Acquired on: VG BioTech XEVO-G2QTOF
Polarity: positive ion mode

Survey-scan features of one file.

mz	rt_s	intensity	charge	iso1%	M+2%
313.076	176	3.3e2	-	-	-
223.137	176	2.7e2	-	-	-
723.180	176	2.6e2	-	-	-
531.124	176	1.9e2	-	-	-
684.241	177	3.8e2	-	-	-
147.078	177	3.1e2	-	-	-
689.184	177	2.4e2	1	54	-
205.121	179	5.4e2	-	-	-
165.088	179	3.1e2	-	-	-
659.177	179	1.9e2	-	-	-
345.145	179	1.4e2	-	-	-
452.156	179	1.3e2	-	-	-
706.183	180	3.1e2	-	-	-
121.063	180	2.7e2	-	-	-
249.117	180	2.1e2	-	-	-
167.107	180	2.0e2	-	-	-
225.152	181	5.2e2	-	-	-
518.148	181	3.6e2	-	-	-
603.222	181	3.4e2	-	-	-
658.148	181	2.9e2	-	-	-
450.194	181	1.8e2	-	-	-
721.194	181	1.7e2	-	-	-
138.054	181	1.7e2	-	-	-
533.119	181	1.6e2	-	-	-
179.034	183	3.4e2	-	-	-
153.127	183	3.4e2	-	-	-
354.100	184	3.1e2	-	-	-
728.676	184	2.6e2	-	-	-
501.135	184	1.4e2	-	-	-
135.044	185	4.9e2	-	-	-
175.149	185	3.3e2	-	-	-
354.085	185	2.3e2	-	-	-
1117.220	186	5.2e2	-	-	-
728.165	186	3.8e2	-	-	-
913.704	186	3.3e2	-	-	-
549.252	186	2.3e2	-	-	-
270.006	186	2.1e2	-	-	-
338.094	186	2.0e2	-	-	-
130.049	186	1.5e2	-	-	-
668.247	186	1.5e2	-	-	-
596.225	188	3.9e2	-	-	-
705.152	188	3.0e2	-	-	-
632.278	190	4.2e2	-	-	-
191.140	190	2.7e2	-	-	-
597.192	190	2.6e2	-	-	-
147.045	190	2.3e2	-	-	-
561.169	190	2.3e2	-	-	-
335.123	190	2.1e2	-	-	-
423.149	190	1.4e2	-	-	-
227.163	191	5.6e2	-	-	-
447.107	191	2.0e2	-	-	-
388.653	191	1.6e2	-	-	-
660.199	191	1.2e2	-	-	-
443.223	193	4.5e2	-	-	-
499.144	193	3.1e2	-	-	-
666.225	193	2.8e2	-	-	-
158.960	193	2.7e2	-	-	-
329.126	193	1.7e2	-	-	-
163.114	193	1.3e2	-	-	-
429.163	193	3.9e2	-	-	-
141.958	193	2.9e2	-	-	-
426.173	193	2.9e2	-	-	-
127.074	193	2.6e2	-	-	-
676.203	193	2.1e2	-	-	-
664.213	193	1.8e2	-	-	-
323.124	193	1.5e2	-	-	-
459.210	194	1.5e2	-	-	-
371.157	194	1.3e2	-	-	-
723.214	195	3.9e2	-	-	-
211.130	195	2.2e2	-	-	-
596.210	195	1.3e2	-	-	-
393.147	195	1.3e2	-	-	-
163.065	195	1.3e2	-	-	-
435.157	195	1.2e2	-	-	-
127.038	196	4.9e2	-	-	-
145.049	196	3.7e2	-	-	-
155.106	196	3.4e2	-	-	-
191.144	196	2.3e2	-	-	-
535.135	196	2.3e2	-	-	-
603.211	196	1.6e2	-	-	-
375.143	199	3.3e2	-	-	-
469.225	199	2.4e2	-	-	-
343.079	199	2.3e2	-	-	-
169.121	199	2.2e2	-	-	-
151.074	199	1.2e2	-	-	-
359.174	200	4.1e2	-	-	-
871.232	200	3.5e2	-	-	-
130.968	200	2.1e2	-	-	-
388.172	200	1.8e2	-	-	-
248.092	200	1.8e2	-	-	-
723.200	200	1.5e2	-	-	-
331.138	200	1.4e2	-	-	-
481.172	201	5.8e2	-	-	-
697.165	201	5.7e2	-	-	-
638.259	201	5.7e2	-	-	-
167.105	201	4.4e2	-	-	-
527.193	201	3.6e2	-	-	-
633.232	201	3.5e2	-	-	-
427.127	201	3.2e2	-	-	-
137.059	201	2.8e2	-	-	-
